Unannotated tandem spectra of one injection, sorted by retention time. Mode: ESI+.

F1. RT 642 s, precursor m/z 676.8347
m=336.928 h=100 / m=404.916 h=81 / m=226.950 h=60 / m=540.894 h=40 / m=362.919 h=34 / m=158.963 h=30 / m=532.405 h=29 / m=265.964 h=27 / m=472.896 h=26 / m=200.952 h=25 / m=250.157 h=23 / m=430.916 h=23 / m=531.403 h=23 / m=249.157 h=21 / m=673.452 h=19 / m=341.175 h=19 / m=353.051 h=19 / m=129.989 h=18 / m=491.383 h=18 / m=372.960 h=17 / m=363.929 h=17 / m=500.891 h=17 / m=319.138 h=16 / m=490.801 h=15 / m=294.931 h=15 / m=674.506 h=14 / m=503.366 h=14 / m=546.381 h=14

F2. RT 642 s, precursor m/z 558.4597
m=158.965 h=100 / m=216.921 h=51 / m=298.918 h=48 / m=226.954 h=47 / m=540.470 h=38 / m=151.134 h=37 / m=502.313 h=37 / m=302.252 h=35 / m=501.448 h=35 / m=430.904 h=33 / m=160.966 h=31 / m=414.335 h=31 / m=200.952 h=30 / m=393.131 h=25 / m=543.449 h=25 / m=556.367 h=24 / m=470.768 h=24 / m=519.487 h=24 / m=541.486 h=24 / m=403.305 h=23 / m=218.927 h=22 / m=391.306 h=22 / m=423.352 h=22 / m=355.032 h=21 / m=366.920 h=21 / m=534.803 h=21 / m=552.080 h=20 / m=264.192 h=19

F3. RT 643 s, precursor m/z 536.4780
m=262.254 h=100 / m=280.264 h=15 / m=256.265 h=12 / m=263.255 h=12 / m=250.252 h=8 / m=281.269 h=7 / m=500.486 h=5 / m=129.988 h=5

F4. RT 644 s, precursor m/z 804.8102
m=226.953 h=100 / m=430.915 h=54 / m=362.933 h=48 / m=498.903 h=23 / m=599.946 h=22 / m=184.074 h=20 / m=537.912 h=20 / m=385.233 h=19 / m=446.878 h=19 / m=265.096 h=19 / m=437.187 h=19 / m=523.598 h=19 / m=265.962 h=18 / m=566.876 h=18 / m=609.902 h=18 / m=129.990 h=17 / m=784.594 h=16 / m=469.923 h=15 / m=494.553 h=15 / m=558.474 h=15 / m=634.912 h=15 / m=266.956 h=15 / m=566.885 h=15 / m=634.872 h=15 / m=636.902 h=15 / m=667.420 h=15 / m=431.926 h=14 / m=599.867 h=14

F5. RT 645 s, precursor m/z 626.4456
m=558.486 h=100 / m=559.489 h=58 / m=226.952 h=38 / m=560.494 h=14 / m=336.930 h=10 / m=309.166 h=8 / m=312.285 h=8 / m=228.957 h=7 / m=298.918 h=7 / m=174.937 h=7 / m=353.931 h=7 / m=378.918 h=7 / m=200.951 h=7 / m=556.537 h=7 / m=218.922 h=6 / m=281.939 h=6 / m=362.951 h=6 / m=456.886 h=6 / m=352.897 h=6 / m=319.106 h=6 / m=340.158 h=6 / m=379.317 h=6 / m=557.471 h=6 / m=265.957 h=5 / m=362.227 h=5 / m=215.100 h=5 / m=540.795 h=5 / m=337.919 h=5

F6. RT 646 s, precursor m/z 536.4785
m=262.252 h=100 / m=250.257 h=28 / m=129.988 h=24 / m=280.270 h=24 / m=263.257 h=21 / m=281.269 h=12 / m=329.259 h=10 / m=245.228 h=9 / m=161.136 h=9 / m=119.082 h=9 / m=265.971 h=9 / m=158.963 h=8 / m=226.951 h=8 / m=97.107 h=8 / m=534.489 h=8 / m=107.969 h=7 / m=264.272 h=7 / m=282.258 h=7 / m=348.227 h=7 / m=446.364 h=7 / m=197.977 h=7 / m=275.204 h=7 / m=282.281 h=6 / m=230.926 h=6 / m=257.262 h=6 / m=319.157 h=6 / m=501.488 h=6 / m=165.124 h=6

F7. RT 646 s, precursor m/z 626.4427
m=558.490 h=100 / m=226.953 h=59 / m=559.493 h=39 / m=216.927 h=29 / m=200.953 h=24 / m=129.990 h=16 / m=353.087 h=15 / m=215.103 h=14 / m=560.528 h=14 / m=217.925 h=14 / m=218.921 h=14 / m=140.963 h=14 / m=354.887 h=14 / m=355.150 h=14 / m=559.656 h=13 / m=150.131 h=13 / m=287.255 h=13 / m=337.134 h=13 / m=624.394 h=13 / m=265.963 h=12 / m=368.910 h=12 / m=158.970 h=11 / m=227.963 h=11 / m=138.093 h=11 / m=163.932 h=11 / m=557.462 h=11 / m=366.908 h=11 / m=505.381 h=11

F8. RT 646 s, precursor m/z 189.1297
m=134.097 h=100 / m=149.122 h=50 / m=159.095 h=30 / m=161.115 h=21 / m=174.135 h=21 / m=91.054 h=21 / m=172.105 h=21 / m=148.112 h=20 / m=160.112 h=19 / m=116.047 h=19 / m=122.963 h=18 / m=173.109 h=18 / m=145.090 h=17 / m=150.120 h=17 / m=133.085 h=15 / m=173.988 h=14 / m=175.103 h=14 / m=101.965 h=13 / m=118.069 h=12 / m=135.103 h=12 / m=174.107 h=12 / m=176.142 h=12

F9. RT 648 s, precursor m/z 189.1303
m=134.098 h=100 / m=149.120 h=87 / m=160.113 h=32 / m=135.100 h=24 / m=174.115 h=15 / m=144.088 h=15 / m=150.124 h=14 / m=103.055 h=14 / m=107.086 h=14 / m=158.094 h=12 / m=148.117 h=12 / m=157.075 h=12 / m=175.114 h=12 / m=173.087 h=11 / m=118.967 h=9 / m=141.129 h=7 / m=131.116 h=4

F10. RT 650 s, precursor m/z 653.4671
m=226.950 h=100 / m=158.962 h=39 / m=362.934 h=37 / m=200.953 h=32 / m=472.898 h=31 / m=243.941 h=28 / m=321.860 h=25 / m=106.970 h=23 / m=129.992 h=23 / m=175.963 h=23 / m=562.501 h=23 / m=163.030 h=22 / m=312.088 h=22 / m=408.148 h=21 / m=620.415 h=21 / m=265.959 h=21 / m=297.040 h=21 / m=537.417 h=20 / m=414.331 h=20 / m=569.457 h=20 / m=588.853 h=20 / m=297.277 h=19 / m=391.913 h=19 / m=90.978 h=19 / m=430.954 h=19 / m=216.921 h=18 / m=230.989 h=18 / m=430.915 h=18

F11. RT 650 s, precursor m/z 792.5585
m=226.953 h=100 / m=158.970 h=76 / m=436.886 h=42 / m=505.240 h=42 / m=765.302 h=42 / m=282.233 h=40 / m=608.889 h=40 / m=150.131 h=39 / m=243.948 h=39 / m=200.952 h=39 / m=265.965 h=36 / m=362.926 h=35 / m=450.895 h=35 / m=473.900 h=35 / m=408.949 h=35 / m=556.866 h=33 / m=723.502 h=33 / m=268.972 h=32 / m=523.588 h=32 / m=376.331 h=32 / m=507.939 h=31 / m=676.844 h=31 / m=430.908 h=30 / m=562.468 h=30 / m=593.479 h=30 / m=621.384 h=30 / m=197.979 h=30 / m=453.175 h=30

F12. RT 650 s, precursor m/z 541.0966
m=200.952 h=100 / m=158.964 h=48 / m=243.948 h=24 / m=134.999 h=22 / m=346.964 h=22 / m=336.937 h=22 / m=176.943 h=22 / m=539.518 h=21 / m=135.115 h=20 / m=507.797 h=20 / m=202.960 h=19 / m=537.625 h=19 / m=216.915 h=19 / m=226.955 h=19 / m=313.274 h=18 / m=269.949 h=18 / m=337.934 h=17 / m=488.129 h=17 / m=223.084 h=17 / m=410.363 h=16 / m=200.859 h=15 / m=300.314 h=14 / m=193.042 h=13 / m=537.145 h=13 / m=271.997 h=12 / m=228.949 h=11 / m=497.428 h=11 / m=533.057 h=11

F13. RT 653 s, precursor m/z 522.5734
m=520.573 h=100 / m=473.800 h=35 / m=242.915 h=27 / m=385.186 h=24 / m=200.954 h=21 / m=509.728 h=19 / m=520.500 h=19 / m=272.313 h=19 / m=216.926 h=19 / m=226.939 h=17 / m=252.866 h=17 / m=519.262 h=17 / m=233.118 h=16 / m=269.858 h=16 / m=175.033 h=16 / m=281.092 h=15 / m=342.936 h=15 / m=485.293 h=15 / m=232.016 h=14 / m=293.123 h=14 / m=107.964 h=14 / m=296.294 h=13 / m=386.182 h=13 / m=465.266 h=13 / m=340.284 h=12 / m=158.962 h=11 / m=507.407 h=11 / m=328.100 h=11

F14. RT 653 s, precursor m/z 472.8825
m=200.950 h=100 / m=471.317 h=26 / m=287.130 h=19 / m=129.986 h=19 / m=310.926 h=18 / m=135.005 h=17 / m=270.971 h=17 / m=335.120 h=17 / m=291.891 h=16 / m=177.050 h=16 / m=201.952 h=15 / m=226.945 h=14 / m=470.307 h=14 / m=158.961 h=13 / m=209.074 h=13 / m=265.956 h=13 / m=159.966 h=11 / m=198.975 h=10 / m=214.120 h=9 / m=419.211 h=8 / m=431.380 h=7

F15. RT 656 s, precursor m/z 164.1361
m=135.103 h=100 / m=134.096 h=59 / m=149.117 h=34 / m=120.082 h=22 / m=148.110 h=20 / m=136.108 h=12 / m=121.087 h=9 / m=133.092 h=7 / m=107.072 h=7 / m=132.060 h=6 / m=119.073 h=6 / m=94.079 h=6 / m=132.086 h=6 / m=150.125 h=6 / m=124.072 h=5 / m=108.080 h=5 / m=122.085 h=5 / m=162.124 h=5 / m=144.078 h=5 / m=123.095 h=4

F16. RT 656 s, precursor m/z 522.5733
m=520.583 h=100 / m=136.120 h=32 / m=159.967 h=28 / m=336.924 h=24 / m=137.130 h=24 / m=265.961 h=21 / m=270.315 h=21 / m=502.523 h=20 / m=158.967 h=20 / m=320.861 h=20 / m=200.956 h=19 / m=517.760 h=18 / m=217.114 h=18 / m=226.953 h=18 / m=520.127 h=18 / m=519.709 h=17 / m=389.461 h=17 / m=519.573 h=17 / m=193.078 h=16 / m=250.878 h=14 / m=216.915 h=13 / m=518.576 h=12

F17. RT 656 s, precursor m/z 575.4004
m=463.304 h=100 / m=226.948 h=86 / m=311.926 h=47 / m=431.350 h=47 / m=321.171 h=42 / m=475.369 h=39 / m=158.961 h=38 / m=372.145 h=37 / m=501.390 h=37 / m=487.389 h=35 / m=200.949 h=35 / m=215.107 h=35 / m=473.141 h=35 / m=227.958 h=34 / m=360.286 h=34 / m=540.859 h=34 / m=573.525 h=34 / m=129.987 h=32 / m=515.499 h=32 / m=559.474 h=32 / m=573.347 h=32 / m=415.356 h=31 / m=513.413 h=31 / m=556.428 h=31 / m=573.383 h=30 / m=300.969 h=29 / m=352.169 h=29 / m=403.333 h=29

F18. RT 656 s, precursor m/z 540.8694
m=200.952 h=100 / m=226.953 h=28 / m=201.957 h=23 / m=158.961 h=19 / m=266.985 h=14 / m=268.949 h=14 / m=338.929 h=12 / m=228.957 h=12 / m=252.874 h=12 / m=497.378 h=11 / m=174.957 h=11 / m=92.980 h=11 / m=130.987 h=11 / m=197.974 h=11 / m=173.078 h=11 / m=511.395 h=11 / m=135.004 h=10 / m=270.973 h=10 / m=538.288 h=10 / m=459.360 h=9 / m=221.968 h=9 / m=362.920 h=9 / m=471.255 h=9 / m=162.010 h=9 / m=266.955 h=9 / m=269.965 h=9 / m=377.265 h=9 / m=132.960 h=9

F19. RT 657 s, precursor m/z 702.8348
m=226.949 h=100 / m=362.925 h=44 / m=158.963 h=20 / m=294.938 h=20 / m=430.909 h=14 / m=227.957 h=7 / m=498.888 h=7 / m=527.384 h=5 / m=541.883 h=5 / m=592.863 h=5 / m=146.981 h=5 / m=469.931 h=5 / m=162.993 h=5 / m=596.430 h=5 / m=295.948 h=4 / m=570.879 h=4

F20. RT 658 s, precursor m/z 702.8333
m=226.950 h=100 / m=362.925 h=26 / m=430.914 h=16 / m=294.936 h=13 / m=158.962 h=9 / m=227.952 h=6 / m=200.944 h=6

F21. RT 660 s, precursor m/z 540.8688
m=200.953 h=100 / m=336.940 h=25 / m=130.994 h=16 / m=320.142 h=13 / m=265.964 h=12 / m=471.775 h=11 / m=137.058 h=11 / m=202.961 h=11 / m=129.990 h=11 / m=193.084 h=10 / m=226.954 h=10 / m=267.060 h=10 / m=268.855 h=10 / m=158.965 h=10 / m=239.961 h=9 / m=367.199 h=9 / m=165.095 h=9 / m=538.484 h=9 / m=539.352 h=8 / m=499.410 h=8 / m=383.188 h=8 / m=183.079 h=8 / m=403.202 h=8 / m=343.186 h=7 / m=333.962 h=7 / m=477.246 h=7 / m=538.608 h=7 / m=271.019 h=6

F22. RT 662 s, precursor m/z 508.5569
m=226.954 h=100 / m=277.131 h=88 / m=371.153 h=85 / m=472.267 h=84 / m=235.093 h=78 / m=349.191 h=77 / m=279.036 h=74 / m=506.775 h=74 / m=275.196 h=71 / m=107.964 h=67 / m=373.779 h=67 / m=506.572 h=67 / m=270.318 h=61 / m=242.275 h=58 / m=265.964 h=58 / m=271.320 h=58 / m=304.054 h=56 / m=447.398 h=56 / m=268.975 h=54 / m=376.979 h=52 / m=245.074 h=48 / m=372.153 h=39 / m=298.919 h=38 / m=249.188 h=35 / m=243.932 h=33 / m=131.083 h=29 / m=252.871 h=25

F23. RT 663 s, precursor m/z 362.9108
m=158.963 h=100 / m=230.059 h=59 / m=240.063 h=52 / m=226.951 h=39 / m=361.169 h=35 / m=226.962 h=31 / m=90.978 h=23 / m=215.040 h=22 / m=241.056 h=20 / m=148.116 h=20 / m=243.062 h=19 / m=264.098 h=19 / m=179.104 h=17 / m=232.057 h=16 / m=361.224 h=15 / m=308.239 h=14 / m=242.052 h=9 / m=241.931 h=8

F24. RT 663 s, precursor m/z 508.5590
m=270.321 h=100 / m=137.100 h=87 / m=256.294 h=85 / m=379.937 h=84 / m=246.928 h=82 / m=347.175 h=81 / m=158.962 h=79 / m=172.955 h=79 / m=216.918 h=79 / m=174.936 h=78 / m=354.196 h=78 / m=150.067 h=72 / m=243.944 h=66 / m=182.965 h=64 / m=371.160 h=63 / m=316.795 h=61 / m=488.466 h=60 / m=506.559 h=60 / m=319.198 h=58 / m=491.577 h=57 / m=243.280 h=55 / m=337.915 h=54 / m=200.952 h=52 / m=504.760 h=49 / m=465.398 h=46 / m=151.965 h=40 / m=506.398 h=37 / m=226.962 h=36

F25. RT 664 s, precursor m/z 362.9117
m=158.964 h=100 / m=230.060 h=36 / m=226.950 h=30 / m=159.960 h=21 / m=119.083 h=19 / m=163.910 h=17 / m=90.975 h=16 / m=233.062 h=16 / m=224.045 h=16 / m=240.059 h=16 / m=228.049 h=15 / m=232.056 h=15 / m=345.249 h=15 / m=219.157 h=14 / m=241.065 h=14 / m=361.239 h=12 / m=360.278 h=12 / m=361.118 h=11 / m=219.186 h=9 / m=160.053 h=8 / m=259.734 h=6 / m=162.066 h=5

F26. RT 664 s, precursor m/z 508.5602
m=252.871 h=100 / m=289.911 h=85 / m=256.304 h=78 / m=226.951 h=75 / m=254.291 h=68 / m=330.855 h=67 / m=270.315 h=66 / m=470.301 h=64 / m=363.189 h=62 / m=279.112 h=60 / m=506.488 h=60 / m=137.130 h=58 / m=205.084 h=56 / m=506.591 h=56 / m=376.025 h=55 / m=506.407 h=55 / m=158.972 h=52 / m=242.179 h=52 / m=242.926 h=52 / m=242.278 h=51 / m=197.967 h=48 / m=355.148 h=48 / m=449.319 h=47 / m=467.143 h=47 / m=371.156 h=45 / m=396.147 h=37 / m=493.277 h=32 / m=506.949 h=30

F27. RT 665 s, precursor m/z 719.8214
m=226.952 h=100 / m=243.938 h=42 / m=242.929 h=39 / m=294.944 h=22 / m=447.903 h=21 / m=227.957 h=21 / m=200.953 h=19 / m=502.304 h=18 / m=379.921 h=17 / m=129.985 h=16 / m=107.966 h=16 / m=174.934 h=16 / m=174.952 h=16 / m=311.922 h=16 / m=277.180 h=15 / m=540.899 h=14 / m=717.535 h=14 / m=446.893 h=14 / m=579.909 h=14 / m=158.961 h=13 / m=520.286 h=13 / m=537.910 h=13 / m=537.974 h=13 / m=608.873 h=13 / m=175.036 h=13 / m=320.857 h=12 / m=459.893 h=12 / m=498.924 h=12

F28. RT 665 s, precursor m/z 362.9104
m=158.963 h=100 / m=90.975 h=30 / m=232.057 h=25 / m=123.046 h=21 / m=226.953 h=18 / m=319.227 h=16 / m=212.054 h=15 / m=150.130 h=15 / m=159.965 h=15 / m=241.059 h=14 / m=232.865 h=12 / m=233.059 h=11 / m=361.167 h=11 / m=249.974 h=11 / m=230.056 h=10 / m=240.056 h=10 / m=258.117 h=8 / m=358.713 h=6

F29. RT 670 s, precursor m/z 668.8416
m=226.949 h=100 / m=362.923 h=47 / m=430.913 h=37 / m=158.962 h=27 / m=328.916 h=25 / m=634.875 h=19 / m=123.041 h=18 / m=379.913 h=17 / m=242.918 h=17 / m=666.305 h=16 / m=463.921 h=16 / m=566.893 h=16 / m=570.856 h=16 / m=336.934 h=16 / m=226.090 h=15 / m=498.916 h=15 / m=495.165 h=15 / m=665.524 h=15 / m=431.944 h=14 / m=598.441 h=14 / m=228.947 h=13 / m=265.947 h=13 / m=295.087 h=13 / m=650.465 h=13 / m=654.491 h=13 / m=462.897 h=13 / m=294.937 h=13 / m=567.883 h=13

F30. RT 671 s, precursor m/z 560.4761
m=216.920 h=100 / m=226.946 h=99 / m=218.924 h=88 / m=217.108 h=86 / m=200.950 h=78 / m=490.517 h=76 / m=370.974 h=73 / m=158.964 h=68 / m=242.935 h=66 / m=286.100 h=66 / m=377.198 h=66 / m=203.070 h=63 / m=233.116 h=62 / m=451.675 h=61 / m=265.967 h=58 / m=380.243 h=58 / m=370.193 h=57 / m=449.361 h=57 / m=557.453 h=55 / m=344.332 h=53 / m=367.903 h=53 / m=230.927 h=51 / m=498.323 h=46 / m=558.569 h=41 / m=508.764 h=34 / m=421.245 h=30

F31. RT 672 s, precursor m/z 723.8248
m=226.950 h=100 / m=336.932 h=35 / m=362.922 h=24 / m=158.965 h=22 / m=422.884 h=19 / m=90.987 h=17 / m=281.070 h=17 / m=294.931 h=17 / m=721.508 h=17 / m=203.067 h=16 / m=607.904 h=16 / m=702.856 h=16 / m=366.899 h=16 / m=181.026 h=15 / m=228.960 h=15 / m=441.305 h=15 / m=244.974 h=15 / m=721.605 h=15 / m=159.967 h=15 / m=200.954 h=14 / m=720.402 h=14 / m=393.303 h=14 / m=604.890 h=14 / m=385.242 h=14 / m=397.236 h=14 / m=191.111 h=13 / m=244.949 h=13 / m=269.994 h=13

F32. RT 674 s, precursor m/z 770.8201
m=226.928 h=100 / m=362.890 h=71 / m=430.869 h=44 / m=498.860 h=18 / m=158.948 h=11 / m=228.934 h=9 / m=294.908 h=8 / m=363.893 h=8 / m=295.903 h=8 / m=566.809 h=8 / m=242.908 h=5 / m=266.932 h=5 / m=180.094 h=5 / m=296.969 h=5 / m=336.894 h=5 / m=767.555 h=5 / m=233.057 h=4 / m=508.513 h=4 / m=559.785 h=4 / m=293.801 h=4 / m=519.440 h=4 / m=195.105 h=4 / m=286.224 h=4 / m=571.114 h=4 / m=159.956 h=4 / m=194.977 h=4 / m=200.929 h=4 / m=479.112 h=4

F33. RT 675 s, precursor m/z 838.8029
m=430.884 h=100 / m=226.936 h=77 / m=362.903 h=46 / m=498.868 h=26 / m=158.954 h=19 / m=294.921 h=17 / m=567.855 h=16 / m=566.847 h=15 / m=431.882 h=13 / m=634.935 h=11 / m=499.868 h=10 / m=363.066 h=10 / m=634.829 h=10 / m=702.822 h=9 / m=245.139 h=8 / m=577.486 h=8 / m=568.867 h=7 / m=770.815 h=7 / m=566.112 h=7 / m=705.531 h=7 / m=537.389 h=7 / m=634.890 h=7 / m=633.522 h=7 / m=725.493 h=7 / m=461.366 h=6 / m=836.498 h=6 / m=628.293 h=6 / m=715.344 h=6

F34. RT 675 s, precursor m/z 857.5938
m=857.583 h=100 / m=226.934 h=45 / m=431.879 h=17 / m=446.880 h=16 / m=243.925 h=16 / m=158.953 h=15 / m=430.883 h=13 / m=362.900 h=12 / m=465.195 h=12 / m=515.857 h=12 / m=281.913 h=11 / m=582.861 h=10 / m=180.124 h=10 / m=583.846 h=10 / m=597.129 h=10 / m=515.175 h=9 / m=813.776 h=9 / m=514.853 h=9 / m=377.271 h=9 / m=270.961 h=8 / m=624.816 h=8 / m=628.693 h=8 / m=242.904 h=8 / m=601.357 h=8 / m=731.477 h=8 / m=378.894 h=8 / m=462.945 h=8 / m=639.326 h=8

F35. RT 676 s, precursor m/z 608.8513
m=200.938 h=100 / m=226.936 h=35 / m=265.945 h=30 / m=336.907 h=28 / m=270.956 h=22 / m=129.985 h=17 / m=147.987 h=15 / m=337.913 h=14 / m=537.376 h=14 / m=208.938 h=13 / m=175.937 h=12 / m=236.122 h=12 / m=279.017 h=12 / m=158.957 h=11 / m=162.019 h=11 / m=447.873 h=11 / m=557.391 h=11 / m=253.982 h=11 / m=251.114 h=10 / m=273.157 h=10 / m=239.947 h=9 / m=246.949 h=9 / m=130.983 h=9 / m=243.925 h=8 / m=385.147 h=8 / m=607.326 h=7 / m=231.055 h=7 / m=404.878 h=7

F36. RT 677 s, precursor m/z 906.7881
m=430.843 h=100 / m=226.914 h=52 / m=362.866 h=50 / m=498.819 h=30 / m=634.769 h=25 / m=294.890 h=24 / m=566.802 h=19 / m=158.938 h=14 / m=500.818 h=14 / m=431.847 h=13 / m=228.908 h=9 / m=274.999 h=9 / m=498.882 h=9 / m=431.808 h=8 / m=838.346 h=8 / m=227.921 h=8 / m=430.903 h=8 / m=744.737 h=7 / m=447.888 h=7 / m=366.219 h=7 / m=437.126 h=7 / m=363.870 h=7 / m=365.116 h=7 / m=496.020 h=7 / m=432.901 h=6 / m=706.726 h=6 / m=447.817 h=6 / m=745.335 h=6

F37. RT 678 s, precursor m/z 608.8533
m=200.919 h=100 / m=336.873 h=74 / m=265.920 h=66 / m=430.843 h=50 / m=404.846 h=26 / m=226.916 h=25 / m=337.882 h=24 / m=401.868 h=23 / m=158.936 h=20 / m=472.828 h=20 / m=406.901 h=19 / m=268.906 h=18 / m=345.208 h=17 / m=606.342 h=17 / m=607.306 h=17 / m=446.841 h=17 / m=197.940 h=16 / m=339.901 h=16 / m=588.404 h=16 / m=227.922 h=16 / m=473.840 h=16 / m=172.080 h=16 / m=174.900 h=16 / m=362.875 h=16 / m=606.773 h=16 / m=605.788 h=14 / m=333.896 h=13 / m=187.913 h=13

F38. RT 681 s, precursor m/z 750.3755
m=709.376 h=100 / m=710.384 h=85 / m=711.390 h=72 / m=709.482 h=26 / m=712.378 h=25 / m=226.950 h=21 / m=596.883 h=17 / m=447.925 h=16 / m=294.935 h=15 / m=200.953 h=15 / m=344.869 h=14 / m=375.938 h=13 / m=408.241 h=13 / m=557.529 h=13 / m=486.934 h=13 / m=615.157 h=13 / m=197.979 h=12 / m=592.845 h=12 / m=352.910 h=12 / m=479.122 h=12 / m=713.354 h=12 / m=342.854 h=12 / m=481.146 h=12 / m=184.074 h=11 / m=713.947 h=11 / m=129.985 h=11 / m=748.429 h=11 / m=362.931 h=11

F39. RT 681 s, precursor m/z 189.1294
m=134.097 h=100 / m=149.119 h=55 / m=135.100 h=25 / m=159.110 h=18 / m=118.064 h=15 / m=160.114 h=14 / m=187.124 h=13 / m=145.078 h=11 / m=174.125 h=11 / m=107.073 h=10 / m=173.078 h=10 / m=173.104 h=10

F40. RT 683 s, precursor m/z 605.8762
m=200.953 h=100 / m=265.964 h=65 / m=226.957 h=39 / m=336.925 h=34 / m=158.961 h=34 / m=459.385 h=17 / m=294.938 h=16 / m=431.362 h=16 / m=244.936 h=15 / m=539.429 h=14 / m=457.361 h=13 / m=603.376 h=13 / m=270.316 h=13 / m=472.907 h=12 / m=129.995 h=12 / m=354.255 h=12 / m=603.537 h=12 / m=220.002 h=11 / m=235.098 h=11 / m=281.096 h=11 / m=402.889 h=11 / m=603.459 h=11 / m=198.964 h=11 / m=310.991 h=10 / m=320.347 h=10 / m=352.901 h=10 / m=197.969 h=10 / m=378.909 h=10

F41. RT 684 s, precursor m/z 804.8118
m=226.951 h=100 / m=430.910 h=59 / m=432.918 h=25 / m=362.931 h=25 / m=90.979 h=22 / m=498.905 h=20 / m=566.879 h=20 / m=651.061 h=19 / m=762.832 h=19 / m=668.852 h=18 / m=198.957 h=18 / m=465.888 h=17 / m=281.935 h=17 / m=473.903 h=16 / m=635.866 h=16 / m=158.967 h=15 / m=530.854 h=15 / m=665.429 h=15 / m=773.432 h=15 / m=787.833 h=15 / m=228.981 h=15 / m=129.987 h=15 / m=412.849 h=14 / m=270.993 h=14 / m=673.575 h=14 / m=191.067 h=13 / m=218.918 h=13 / m=634.872 h=13

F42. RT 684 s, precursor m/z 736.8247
m=226.952 h=100 / m=362.926 h=43 / m=430.914 h=40 / m=294.937 h=31 / m=498.904 h=29 / m=364.938 h=22 / m=702.860 h=20 / m=265.954 h=18 / m=566.887 h=17 / m=200.952 h=15 / m=311.922 h=14 / m=570.880 h=14 / m=158.965 h=14 / m=379.914 h=14 / m=703.862 h=14 / m=430.408 h=13 / m=601.202 h=13 / m=651.858 h=13 / m=352.158 h=12 / m=598.843 h=12 / m=634.881 h=12 / m=379.061 h=12 / m=568.883 h=12 / m=709.819 h=11 / m=444.934 h=11 / m=568.919 h=11 / m=464.892 h=10 / m=495.171 h=10

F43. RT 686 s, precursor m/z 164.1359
m=135.102 h=100 / m=134.094 h=69 / m=164.139 h=38 / m=149.117 h=20 / m=148.107 h=19 / m=121.085 h=17 / m=146.097 h=12 / m=120.081 h=9 / m=136.103 h=9 / m=138.102 h=7 / m=107.086 h=6 / m=107.071 h=6 / m=91.052 h=6 / m=119.074 h=5 / m=106.060 h=5 / m=136.126 h=5 / m=133.087 h=5

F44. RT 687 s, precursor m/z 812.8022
m=150.124 h=100 / m=226.947 h=67 / m=401.933 h=50 / m=472.895 h=39 / m=498.891 h=39 / m=447.908 h=32 / m=676.861 h=31 / m=404.915 h=25 / m=362.937 h=21 / m=540.882 h=20 / m=362.915 h=20 / m=446.891 h=20 / m=402.948 h=19 / m=120.080 h=19 / m=511.870 h=19 / m=585.141 h=19 / m=403.068 h=18 / m=537.913 h=18 / m=430.914 h=18 / m=441.296 h=17 / m=364.935 h=16 / m=610.900 h=16 / m=647.573 h=16 / m=294.947 h=16 / m=336.928 h=16 / m=741.573 h=16 / m=362.923 h=16 / m=469.927 h=16

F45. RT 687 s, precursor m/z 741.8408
m=226.947 h=100 / m=265.959 h=68 / m=200.952 h=54 / m=362.922 h=47 / m=336.925 h=40 / m=420.881 h=29 / m=472.895 h=28 / m=266.957 h=25 / m=514.889 h=25 / m=540.856 h=23 / m=404.909 h=23 / m=566.885 h=22 / m=158.963 h=21 / m=243.932 h=21 / m=376.928 h=21 / m=469.922 h=20 / m=608.875 h=19 / m=296.090 h=19 / m=431.911 h=19 / m=442.907 h=18 / m=586.524 h=18 / m=310.921 h=18 / m=337.932 h=17 / m=352.893 h=17 / m=227.040 h=17 / m=600.799 h=17 / m=228.945 h=17 / m=338.020 h=17

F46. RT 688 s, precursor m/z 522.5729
m=520.563 h=100 / m=158.961 h=53 / m=179.102 h=48 / m=242.929 h=47 / m=134.025 h=46 / m=263.119 h=45 / m=227.952 h=41 / m=279.231 h=41 / m=336.931 h=41 / m=249.930 h=40 / m=159.965 h=39 / m=485.228 h=39 / m=268.939 h=38 / m=381.140 h=36 / m=232.907 h=31 / m=270.960 h=31 / m=221.088 h=29 / m=298.908 h=29 / m=385.172 h=29 / m=269.893 h=28 / m=271.310 h=27 / m=242.287 h=24 / m=308.225 h=24 / m=244.974 h=22 / m=249.110 h=22 / m=478.257 h=19 / m=514.029 h=19 / m=267.218 h=17

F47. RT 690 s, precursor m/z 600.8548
m=226.949 h=100 / m=430.911 h=58 / m=362.920 h=45 / m=498.894 h=30 / m=566.876 h=26 / m=294.939 h=17 / m=303.184 h=15 / m=531.026 h=15 / m=311.930 h=14 / m=431.917 h=14 / m=473.232 h=13 / m=517.556 h=13 / m=533.451 h=12 / m=258.901 h=12 / m=302.247 h=12 / m=570.847 h=11 / m=292.142 h=11 / m=465.368 h=11 / m=394.881 h=11 / m=158.972 h=10 / m=271.105 h=10 / m=363.311 h=10 / m=432.909 h=10 / m=242.927 h=10 / m=192.924 h=9 / m=446.884 h=9 / m=200.956 h=9 / m=276.171 h=9

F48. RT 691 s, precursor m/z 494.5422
m=226.951 h=100 / m=492.296 h=78 / m=242.290 h=73 / m=267.990 h=70 / m=158.966 h=69 / m=365.981 h=67 / m=289.141 h=65 / m=301.134 h=58 / m=216.929 h=52 / m=270.314 h=51 / m=290.965 h=51 / m=359.145 h=51 / m=357.141 h=48 / m=491.359 h=38 / m=369.163 h=37 / m=491.461 h=35

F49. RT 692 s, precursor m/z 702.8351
m=226.951 h=100 / m=362.928 h=28 / m=294.939 h=20 / m=430.911 h=16 / m=158.963 h=11 / m=560.431 h=4

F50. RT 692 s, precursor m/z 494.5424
m=365.217 h=100 / m=158.962 h=87 / m=315.991 h=59 / m=203.062 h=55 / m=412.137 h=55 / m=253.102 h=54 / m=270.973 h=53 / m=386.118 h=53 / m=216.923 h=52 / m=226.246 h=49 / m=491.731 h=49 / m=226.952 h=45 / m=242.281 h=45 / m=445.438 h=42 / m=492.322 h=41 / m=142.058 h=37 / m=254.281 h=36 / m=473.353 h=34 / m=492.495 h=30 / m=218.915 h=26 / m=437.243 h=19 / m=357.157 h=17

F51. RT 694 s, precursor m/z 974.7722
m=226.950 h=100 / m=430.912 h=90 / m=362.923 h=85 / m=566.885 h=81 / m=498.900 h=62 / m=634.882 h=39 / m=702.860 h=37 / m=634.869 h=28 / m=158.967 h=27 / m=703.862 h=21 / m=431.949 h=19 / m=838.849 h=18 / m=357.936 h=18 / m=567.890 h=17 / m=622.983 h=16 / m=565.359 h=15 / m=574.843 h=15 / m=847.485 h=15 / m=703.026 h=14 / m=770.846 h=14 / m=500.895 h=14 / m=226.984 h=14 / m=720.248 h=14 / m=760.814 h=13 / m=972.736 h=13 / m=200.946 h=12 / m=253.923 h=12 / m=431.911 h=12

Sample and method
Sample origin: Acropora yongei
MS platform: maXis
Preparation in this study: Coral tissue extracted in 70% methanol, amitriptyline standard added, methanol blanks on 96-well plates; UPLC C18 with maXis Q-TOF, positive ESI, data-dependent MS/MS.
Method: C18 UPLC, positive ESI, maXis Q-TOF
Material: coral tissue extract
Extract: 70% methanol
Data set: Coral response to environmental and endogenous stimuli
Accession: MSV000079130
